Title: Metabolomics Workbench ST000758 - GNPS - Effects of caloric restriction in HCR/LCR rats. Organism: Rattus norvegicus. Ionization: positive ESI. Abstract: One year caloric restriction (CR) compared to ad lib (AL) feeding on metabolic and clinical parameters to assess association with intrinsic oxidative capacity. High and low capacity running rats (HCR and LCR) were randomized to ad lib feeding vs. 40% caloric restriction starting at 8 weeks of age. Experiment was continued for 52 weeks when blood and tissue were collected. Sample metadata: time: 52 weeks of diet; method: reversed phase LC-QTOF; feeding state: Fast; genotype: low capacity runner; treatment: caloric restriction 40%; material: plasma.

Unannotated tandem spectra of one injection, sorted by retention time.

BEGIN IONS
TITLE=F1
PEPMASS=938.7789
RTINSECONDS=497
149.0245 13
167.0346 4
261.1489 6
279.1597 7
391.2836 100
419.3498 16
475.4114 37
548.5021 55
END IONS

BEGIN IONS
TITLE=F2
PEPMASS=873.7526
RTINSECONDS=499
184.0728 15
815.6952 100
END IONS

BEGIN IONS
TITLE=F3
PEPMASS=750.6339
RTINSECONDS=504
88.1134 5
301.2165 8
369.3505 32
383.3657 7
395.3558 6
397.3821 100
697.5895 28
715.5945 23
750.6255 83
END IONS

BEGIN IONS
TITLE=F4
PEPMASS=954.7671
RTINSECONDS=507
307.2064 2
489.3546 2
575.5010 2
577.5153 38
601.5227 2
603.5306 8
619.4666 2
637.4794 4
639.4982 2
645.4855 2
663.4938 6
795.6129 2
861.6898 2
901.7242 31
919.7331 26
937.7336 3
954.7675 100
END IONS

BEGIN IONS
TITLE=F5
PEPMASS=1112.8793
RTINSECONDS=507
319.2265 6
369.3515 100
535.4489 8
537.4287 20
669.5562 6
686.5615 4
687.5656 33
722.6046 44
1112.8748 23
END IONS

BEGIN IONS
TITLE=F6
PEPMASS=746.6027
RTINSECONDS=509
325.2186 5
343.2247 6
369.3512 100
711.5667 11
746.6013 71
END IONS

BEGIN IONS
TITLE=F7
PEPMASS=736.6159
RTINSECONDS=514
88.1136 7
147.1170 4
301.2175 4
333.2049 8
351.2158 5
369.3510 100
383.3673 26
631.6328 6
669.5585 9
687.5663 4
701.5610 29
719.5648 5
END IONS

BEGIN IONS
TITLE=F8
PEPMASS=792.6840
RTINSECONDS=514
88.1134 18
491.3700 1
493.3856 12
495.4064 1
519.4026 2
603.5287 5
775.6298 1
792.6775 100
END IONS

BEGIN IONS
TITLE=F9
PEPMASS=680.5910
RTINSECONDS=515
277.2189 6
295.2257 17
369.3513 81
383.1364 4
383.3154 8
407.3207 8
495.2668 20
551.3281 26
575.5114 10
607.3914 36
663.4496 100
663.5698 37
680.5911 100
END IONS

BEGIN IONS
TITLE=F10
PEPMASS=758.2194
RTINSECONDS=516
147.0654 1
149.0454 1
184.0723 2
207.0291 1
221.0847 3
225.0439 1
239.0928 1
281.0503 13
295.1042 1
299.0624 3
326.9646 1
341.0166 6
355.0688 5
359.0282 2
369.3512 1
415.0340 5
429.0872 8
503.1060 11
758.2193 100
END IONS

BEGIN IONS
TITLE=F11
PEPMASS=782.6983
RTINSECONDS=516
88.1139 4
100.1109 1
102.1286 19
135.1160 1
184.0723 7
229.1932 1
301.2187 2
319.2310 1
351.1803 1
351.1997 1
367.3326 1
369.1852 3
369.3528 16
370.3463 2
371.3573 1
379.2837 1
397.3801 4
495.4472 1
599.4993 2
722.5607 2
723.4828 1
747.5836 5
747.6118 1
747.6434 2
765.6214 1
765.6713 1
780.2126 1
782.6890 100
END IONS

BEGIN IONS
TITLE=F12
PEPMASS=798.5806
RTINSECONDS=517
149.0228 18
167.0336 8
279.1600 9
391.2838 100
END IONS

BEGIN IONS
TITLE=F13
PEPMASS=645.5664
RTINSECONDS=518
161.1312 12
259.2384 6
277.2168 9
367.3401 15
367.3568 5
369.3471 100
610.5425 13
627.5730 13
END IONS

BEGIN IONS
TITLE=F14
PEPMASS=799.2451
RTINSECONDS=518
59.0626 10
113.1311 3
149.0226 28
167.0353 11
168.0389 4
184.0693 9
219.1753 3
279.1610 8
317.9422 4
363.1692 3
391.2825 61
392.2838 56
717.5830 5
799.2372 100
END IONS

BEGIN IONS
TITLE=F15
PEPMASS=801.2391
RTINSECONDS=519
59.0636 9
59.0735 2
125.0055 3
184.0730 29
219.1769 8
369.3545 4
370.3574 6
373.1640 6
392.2896 15
393.2873 15
727.5587 4
784.5201 4
801.2352 100
END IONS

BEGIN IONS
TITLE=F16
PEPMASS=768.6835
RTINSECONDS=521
88.1137 19
369.3508 12
768.6814 100
END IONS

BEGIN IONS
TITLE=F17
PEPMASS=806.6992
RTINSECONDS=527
88.1127 1
100.1139 1
102.1286 20
184.0740 1
369.3528 1
370.3536 1
375.1869 2
479.3713 1
507.4069 1
806.6940 100
END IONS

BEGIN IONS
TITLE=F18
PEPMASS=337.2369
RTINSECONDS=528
117.0703 34
118.0772 9
131.0878 10
151.1148 5
179.1064 17
180.1268 11
199.1062 12
216.9491 19
217.1592 19
228.1226 13
232.9613 13
279.0948 84
301.2090 100
301.2212 15
302.2193 42
319.2253 23
320.2309 68
337.2339 62
END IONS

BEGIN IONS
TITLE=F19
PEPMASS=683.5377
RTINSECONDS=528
147.1173 2
161.1321 1
215.1827 1
243.2109 1
315.1945 3
367.3327 2
369.3510 27
370.3440 1
384.3150 1
665.6525 3
665.6725 5
666.4501 2
683.5385 100
END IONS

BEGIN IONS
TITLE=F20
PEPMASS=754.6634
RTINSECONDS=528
74.0985 8
135.1140 2
291.1995 2
367.3363 2
369.3518 28
370.3537 3
372.4267 1
481.3709 2
481.3957 2
563.4456 1
573.4494 1
607.5758 1
659.5320 7
677.5722 2
719.5320 2
719.5989 2
737.5253 1
754.6659 100
END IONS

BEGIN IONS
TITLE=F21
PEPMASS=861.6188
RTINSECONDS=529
116.0527 6
369.3510 42
663.5748 4
762.6285 4
780.6284 74
801.5281 11
826.6989 18
844.5918 75
861.6174 100
END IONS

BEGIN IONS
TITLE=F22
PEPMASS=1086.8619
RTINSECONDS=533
293.2099 14
311.2218 18
369.3504 100
391.2846 6
679.5604 29
696.5894 55
1086.8616 47
END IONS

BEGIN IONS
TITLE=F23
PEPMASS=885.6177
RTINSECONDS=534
277.2141 9
278.2192 4
369.3510 41
547.4761 5
548.4687 4
549.4863 6
573.4902 10
574.4859 13
587.4684 9
588.4665 19
590.4810 4
613.4758 7
614.4797 25
622.5051 8
687.5742 4
804.6177 11
804.6600 5
850.6971 36
867.7103 8
868.5690 14
868.7065 100
885.6109 20
END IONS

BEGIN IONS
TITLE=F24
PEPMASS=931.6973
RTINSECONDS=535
88.1131 3
369.3518 3
370.3514 1
490.3895 1
515.3715 1
576.4943 1
577.5128 10
577.5499 2
578.5212 20
603.5271 1
604.5364 4
613.4881 1
614.4825 5
632.4890 2
639.4943 3
640.4911 8
744.6350 1
746.5986 2
780.6297 9
830.6721 1
844.5536 2
844.5868 2
878.7301 6
878.7523 1
896.7339 10
914.7385 6
928.7334 1
931.6919 100
END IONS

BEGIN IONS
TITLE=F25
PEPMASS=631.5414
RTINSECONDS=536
147.1136 4
161.1347 8
243.2067 5
247.2503 5
259.2397 6
263.2025 8
369.3498 100
631.5483 96
END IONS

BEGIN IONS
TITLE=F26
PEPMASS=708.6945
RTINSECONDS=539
59.0633 9
88.1145 1
147.1254 2
161.1310 1
163.1362 1
264.2686 2
367.3358 6
368.3391 11
369.3486 10
370.3539 5
371.3622 6
372.3645 4
373.3518 1
385.3462 1
386.3510 2
387.3505 1
407.3150 1
407.3288 2
409.3314 11
409.3529 1
411.3494 3
575.5060 2
603.5356 9
632.6289 7
672.6299 3
673.5768 5
691.6038 2
708.6938 100
END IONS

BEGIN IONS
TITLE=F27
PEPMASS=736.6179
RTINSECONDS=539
203.1772 2
243.2155 3
369.3503 20
383.3659 57
683.5689 5
701.5724 6
709.5426 5
719.5120 8
719.5794 9
736.6133 100
END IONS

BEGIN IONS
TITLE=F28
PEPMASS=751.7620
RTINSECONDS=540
88.1136 13
102.1290 26
369.3496 10
370.3556 8
397.3804 31
398.3854 47
674.5387 4
709.3752 8
710.3813 100
716.6054 7
734.6061 7
751.7606 58
END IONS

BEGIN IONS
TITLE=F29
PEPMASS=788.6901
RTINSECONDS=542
88.1132 47
102.1294 100
184.0733 53
273.1135 5
313.1788 9
339.1617 5
369.3493 8
455.3492 6
499.4049 5
511.4120 4
567.4772 8
581.4554 4
583.4656 4
639.5246 24
639.5524 9
641.4765 6
651.5297 5
786.1479 5
END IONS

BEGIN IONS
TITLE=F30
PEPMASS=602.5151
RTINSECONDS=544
88.1137 40
195.1235 3
602.5185 100
END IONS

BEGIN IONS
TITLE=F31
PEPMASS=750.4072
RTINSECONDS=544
88.1134 20
319.2263 5
369.3503 15
397.3813 100
709.3738 84
715.5901 7
750.4058 10
END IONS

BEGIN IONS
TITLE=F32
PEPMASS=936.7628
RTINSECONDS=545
309.2209 4
575.5011 86
599.5015 6
601.5161 8
621.4856 7
645.4870 7
901.7240 74
919.7292 5
936.7547 100
END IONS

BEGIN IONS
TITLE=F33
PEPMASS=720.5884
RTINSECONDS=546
317.2105 5
335.2202 12
369.3512 100
579.5320 5
685.5552 7
685.6006 20
703.5646 13
720.5867 88
END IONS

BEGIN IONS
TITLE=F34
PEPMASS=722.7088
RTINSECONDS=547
59.0629 30
88.1145 5
243.2148 4
319.2221 7
337.2355 9
369.3512 100
370.3528 21
371.3581 19
687.5720 10
687.6143 5
704.6876 8
705.4920 6
705.5798 20
722.7097 63
END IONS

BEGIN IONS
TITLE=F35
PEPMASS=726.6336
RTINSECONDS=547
369.3495 20
397.3819 100
673.5816 7
691.5951 13
726.6317 66
END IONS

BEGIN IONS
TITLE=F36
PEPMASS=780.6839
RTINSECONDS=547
88.1146 1
102.1283 20
369.3486 3
597.4774 1
721.4706 3
745.6097 2
745.6428 4
745.7062 2
763.6320 2
780.6793 100
END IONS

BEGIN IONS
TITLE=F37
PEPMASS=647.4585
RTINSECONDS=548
147.1164 1
149.1331 1
161.1323 1
175.1504 1
264.2704 3
265.2726 2
279.1925 2
279.2321 6
347.1721 2
359.2903 2
367.3340 4
369.3501 26
370.3550 5
371.2962 2
371.3570 4
439.3695 1
441.2881 2
549.4609 1
551.4830 1
591.3955 2
629.6403 2
645.4103 1
647.4546 100
END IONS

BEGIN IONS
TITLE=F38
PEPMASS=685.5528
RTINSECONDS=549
299.1996 2
317.2105 18
369.3511 37
370.3577 2
371.3594 3
411.3459 2
412.3497 2
440.3839 2
468.4123 3
685.5500 100
END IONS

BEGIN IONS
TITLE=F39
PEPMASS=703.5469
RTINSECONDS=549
161.1323 3
317.2101 9
318.2148 5
335.2098 6
367.3327 3
369.3510 63
370.3542 26
401.3166 3
686.5521 24
703.5460 100
END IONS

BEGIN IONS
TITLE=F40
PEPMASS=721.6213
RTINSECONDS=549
59.0632 6
123.1216 1
161.1307 2
243.2105 2
244.2128 2
313.1489 1
317.2105 3
318.2155 1
335.2186 2
369.3501 22
370.3530 30
384.3603 1
580.5169 1
580.5386 4
672.5831 1
686.5509 2
686.6093 7
703.5438 2
703.5983 2
704.5711 4
721.6127 100
END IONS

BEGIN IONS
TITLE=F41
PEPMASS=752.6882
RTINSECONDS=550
88.1133 36
369.3517 4
752.6880 100
END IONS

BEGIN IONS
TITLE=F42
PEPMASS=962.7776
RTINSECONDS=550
309.2217 2
339.2878 2
601.5153 30
623.5007 5
625.5165 11
627.5280 2
645.4801 3
647.4971 3
927.7362 48
945.7467 3
962.7661 100
END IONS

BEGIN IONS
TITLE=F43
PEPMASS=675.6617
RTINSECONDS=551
360.3515 37
640.6255 100
675.6619 13
END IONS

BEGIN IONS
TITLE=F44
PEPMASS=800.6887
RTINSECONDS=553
88.1140 22
102.1299 3
111.0935 2
184.0728 4
369.3536 2
370.3772 1
391.2932 2
392.2916 1
499.4042 1
544.4328 2
740.6135 4
740.6420 2
782.5416 1
782.5751 2
782.7015 1
800.6889 100
END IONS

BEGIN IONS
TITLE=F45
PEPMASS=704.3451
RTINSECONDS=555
147.1158 4
243.2090 4
319.2258 32
365.3209 10
369.3503 100
370.3537 12
383.3322 26
687.5676 47
END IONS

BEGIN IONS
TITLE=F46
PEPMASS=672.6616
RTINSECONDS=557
147.1171 5
161.1326 5
303.2315 8
304.2353 6
367.3341 5
368.3392 6
369.3515 77
370.3549 100
END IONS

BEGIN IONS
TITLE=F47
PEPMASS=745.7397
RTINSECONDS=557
88.1138 85
384.3699 4
745.7383 100
END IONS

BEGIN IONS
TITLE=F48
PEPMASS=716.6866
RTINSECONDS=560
59.0629 25
319.2246 1
369.3492 3
370.3536 2
381.3536 4
383.3696 2
609.2526 1
642.6254 2
699.5721 6
699.6260 1
714.4067 3
716.6896 100
END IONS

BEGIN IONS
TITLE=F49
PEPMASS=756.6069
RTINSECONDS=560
88.1148 1
337.2415 12
355.2489 7
369.3524 2
397.2900 2
416.3188 1
696.5825 29
714.5944 2
756.6019 100
END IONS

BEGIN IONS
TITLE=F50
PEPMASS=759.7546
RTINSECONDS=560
102.1288 100
184.0732 39
185.0763 6
697.5923 4
759.7552 57
END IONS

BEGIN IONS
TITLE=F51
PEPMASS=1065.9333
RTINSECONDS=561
149.0232 10
279.1601 6
360.3542 5
391.2845 100
401.1917 9
640.6248 77
675.6633 29
1065.9325 36
END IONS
